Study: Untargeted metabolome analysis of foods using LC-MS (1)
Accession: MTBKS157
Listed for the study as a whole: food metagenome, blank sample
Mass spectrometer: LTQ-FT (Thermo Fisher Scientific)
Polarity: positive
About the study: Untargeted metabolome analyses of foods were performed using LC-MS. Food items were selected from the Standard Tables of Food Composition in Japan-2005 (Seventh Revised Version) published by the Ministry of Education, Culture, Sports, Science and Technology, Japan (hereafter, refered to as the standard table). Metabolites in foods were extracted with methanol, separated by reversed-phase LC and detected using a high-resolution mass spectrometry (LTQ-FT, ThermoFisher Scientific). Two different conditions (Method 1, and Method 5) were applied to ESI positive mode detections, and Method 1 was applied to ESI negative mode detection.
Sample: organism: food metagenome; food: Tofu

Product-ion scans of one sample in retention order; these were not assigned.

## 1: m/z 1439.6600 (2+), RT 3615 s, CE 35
- ≤ 15 %: 1743.300,1811.980,1835.798,1846.743,1854.117,1868.963,1877.872,1893.259,1895.277,1915.210,1949.568,1962.636,1969.714,1974.128,1982.521,1987.266,1993.880
- 15–50 %: 1921.757,1967.385,1973.056
- > 50 %: 1934.478,1951.952

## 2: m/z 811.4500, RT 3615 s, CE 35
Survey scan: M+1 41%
- ≤ 15 %: 232.075,261.295,275.207,339.152,421.464,427.229,435.489,438.009,567.590,577.554,730.596,749.707,769.463
- 15–50 %: 419.393,631.032
- > 50 %: 437.326,455.316,595.262,613.345

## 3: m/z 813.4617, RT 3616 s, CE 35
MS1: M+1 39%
- ≤ 15 %: 316.923,319.321,320.808,339.275,379.230,423.457,437.372,438.190,475.460,555.238,579.489,583.423,596.494,615.886,632.570,633.211,651.089
- 15–50 %: 421.392,597.475
- > 50 %: 439.435,457.307,615.158

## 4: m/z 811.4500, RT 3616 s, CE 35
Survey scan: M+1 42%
- ≤ 15 %: 243.200,261.048,269.194,295.141,315.084,337.197,361.286,364.995,375.457,567.388,577.347,592.314,611.866,648.652,649.315,774.819
- 15–50 %: 419.398,631.049
- > 50 %: 437.283,455.324,595.298,613.376

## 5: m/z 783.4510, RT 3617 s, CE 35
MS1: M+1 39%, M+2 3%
- 15–50 %: 607.356
- > 50 %: 415.823

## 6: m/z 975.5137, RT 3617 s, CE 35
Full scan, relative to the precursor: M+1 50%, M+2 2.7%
- ≤ 15 %: 635.390
- 15–50 %: 307.128,364.151,527.479,582.629,599.511,896.215
- > 50 %: 617.311

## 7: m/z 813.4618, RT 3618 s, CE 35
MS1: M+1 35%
- ≤ 15 %: 303.065,363.249,403.767,437.459,438.357,451.285,455.257,456.489,474.210,578.776,596.133,632.113,741.734,759.285,795.237
- 15–50 %: 421.360,597.324,614.354,633.144
- > 50 %: 439.394,457.387,615.359

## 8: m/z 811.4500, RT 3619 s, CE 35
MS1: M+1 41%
- ≤ 15 %: 261.245,271.229,283.217,379.276,381.264,393.276,397.244,409.192,454.818,541.044,577.473,599.466,630.219,631.178,649.188,764.454,787.777
- 15–50 %: 419.313,455.434
- > 50 %: 437.368,595.155,613.452

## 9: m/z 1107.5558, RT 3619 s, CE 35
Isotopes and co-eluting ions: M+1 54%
- ≤ 15 %: 750.385,1035.081
- 15–50 %: 441.229,453.232,499.075,793.770,896.010,921.554,960.282,994.728,1073.717,1090.217,1091.090
- > 50 %: 1002.631,1067.617

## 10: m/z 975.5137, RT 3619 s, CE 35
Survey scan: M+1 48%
- ≤ 15 %: 457.298,557.099
- 15–50 %: 338.348,477.539,563.036,616.480,617.720,633.955,635.025
- > 50 %: 814.517,827.539,956.128

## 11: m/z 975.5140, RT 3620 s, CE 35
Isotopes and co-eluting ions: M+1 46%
- ≤ 15 %: 320.961,379.466,397.341,398.008,456.242,489.305,596.485,613.148,650.298
- 15–50 %: 421.744,438.770,439.514,455.294,614.405,631.227,632.530,636.815,813.054
- > 50 %: 457.444,597.396,615.226,633.191

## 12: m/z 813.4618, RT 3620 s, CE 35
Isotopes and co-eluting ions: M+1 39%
- ≤ 15 %: 249.195,381.330,404.206,437.491,455.211,475.417,579.333,598.695,632.612,633.245,634.330,796.211
- 15–50 %: 421.319,422.490,440.390,458.173,596.983,597.982
- > 50 %: 439.462,457.201,615.261,616.364

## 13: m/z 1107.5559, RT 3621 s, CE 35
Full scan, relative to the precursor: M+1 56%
- ≤ 15 %: 833.028
- 15–50 %: 702.395,717.860
- > 50 %: 994.713,1003.027,1086.602

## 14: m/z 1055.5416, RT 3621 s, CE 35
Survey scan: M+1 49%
- 15–50 %: 411.367,539.244,876.957,1019.541
- > 50 %: 423.265,630.973

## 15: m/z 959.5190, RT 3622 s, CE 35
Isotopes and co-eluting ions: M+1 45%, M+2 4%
- ≤ 15 %: 266.049
- 15–50 %: 485.269,527.939,615.453,672.180,737.609,839.620,882.418,917.632,922.634
- > 50 %: 899.505,900.657

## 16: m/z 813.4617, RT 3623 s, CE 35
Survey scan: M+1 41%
- ≤ 15 %: 273.331,291.359,364.320,381.821,383.298,446.318,448.997,651.680,778.539
- 15–50 %: 421.260,422.400,439.333,440.463,458.444,580.480,597.275,598.338,633.545,634.211
- > 50 %: 457.333,615.273,616.348

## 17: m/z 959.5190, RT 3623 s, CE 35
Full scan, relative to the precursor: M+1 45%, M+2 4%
- 15–50 %: 371.338,372.239,437.212,465.168,495.196,633.966,733.501,840.788,901.620,943.498
- > 50 %: 781.796,799.097,899.570,900.262

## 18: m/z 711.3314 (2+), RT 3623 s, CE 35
- ≤ 15 %: 269.327,474.111,935.757
- 15–50 %: 443.545,463.370,505.363,532.711,542.705,579.816,592.476,605.369,616.243,634.683,666.488,746.337,791.747,1275.352
- > 50 %: 450.790,530.942,630.154,692.834,837.349

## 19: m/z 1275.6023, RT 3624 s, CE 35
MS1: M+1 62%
- 15–50 %: 507.974,656.926,793.207
- > 50 %: 1243.342

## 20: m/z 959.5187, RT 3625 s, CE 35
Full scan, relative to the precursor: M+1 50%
- ≤ 15 %: 703.288,706.512,840.822,901.523
- 15–50 %: 371.064,426.276,761.898,798.763,831.324
- > 50 %: 864.701,900.529,944.651

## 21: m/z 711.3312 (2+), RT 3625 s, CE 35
- 15–50 %: 308.836,438.991,539.299,607.922,642.380,679.474,692.227,976.248
- > 50 %: 442.637,507.278,530.809,637.306,1135.744

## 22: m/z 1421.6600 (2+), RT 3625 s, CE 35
- ≤ 15 %: 1089.972,1190.365,1750.963,1770.334,1866.831,1870.637,1912.692,1941.189,1947.798,1953.742,1961.454,1970.863,1973.898,1978.518,1982.898,1994.585
- 15–50 %: 1290.104,1814.446,1896.538,1975.517,1989.338
- > 50 %: 1980.845

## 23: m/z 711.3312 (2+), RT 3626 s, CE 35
- ≤ 15 %: 676.369,693.443,696.923,1185.555
- 15–50 %: 271.007,439.129,519.995,564.460,675.154
- > 50 %: 599.471,1031.282

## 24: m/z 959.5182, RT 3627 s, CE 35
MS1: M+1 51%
- ≤ 15 %: 425.190,615.961,899.583,901.857
- 15–50 %: 408.254,439.396,443.208,694.323,756.734,772.999,798.597,943.253
- > 50 %: 900.584

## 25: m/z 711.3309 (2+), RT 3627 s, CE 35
- ≤ 15 %: 693.620
- 15–50 %: 316.084,506.393,691.487,902.283,1300.974
- > 50 %: 463.330,507.310,692.846,1008.422

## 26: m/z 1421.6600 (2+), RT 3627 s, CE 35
- ≤ 15 %: 1190.052,1290.010,1856.617,1911.291,1968.778,1981.658,1988.058
- 15–50 %: 1848.292,1882.663,1894.903,1897.456,1931.946,1947.838,1983.136,1985.971,1996.563
- > 50 %: 1869.838,1952.827,1956.914,1976.023,1976.964,1993.412

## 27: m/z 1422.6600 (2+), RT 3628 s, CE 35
- ≤ 15 %: 1190.076,1290.121,1926.573,1950.184,1961.757,1971.268,1979.592,1982.062,1995.155,1996.651,1998.379
- 15–50 %: 1762.085,1824.312,1925.201,1940.608,1965.615,1975.010,1985.406,1999.825
- > 50 %: 1895.241,1938.183,1991.004

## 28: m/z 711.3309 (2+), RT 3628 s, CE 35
- 15–50 %: 262.573,269.300,445.217,768.796,899.601,1356.625
- > 50 %: 270.927,441.236,535.266,625.214,693.378,812.820,977.793,1188.787

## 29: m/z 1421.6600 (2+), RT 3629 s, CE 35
- 15–50 %: 1090.328,1189.886,1707.274,1715.501,1824.198,1881.166,1885.450,1908.100,1909.481,1934.548,1960.332,1968.409,1971.469,1975.203,1977.420,1992.435
- > 50 %: 1290.031,1914.744,1967.304,1975.964,1991.298,1994.498

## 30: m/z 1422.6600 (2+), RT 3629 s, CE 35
- ≤ 15 %: 1091.037,1189.934,1289.998,1843.101,1869.383,1909.687,1911.896,1926.730,1953.942,1960.134,1973.553,1977.292,1980.618,1982.287,1989.135,1993.482,1996.680
- 15–50 %: 1906.676,1964.453,1979.942,1995.739
- > 50 %: 1994.590
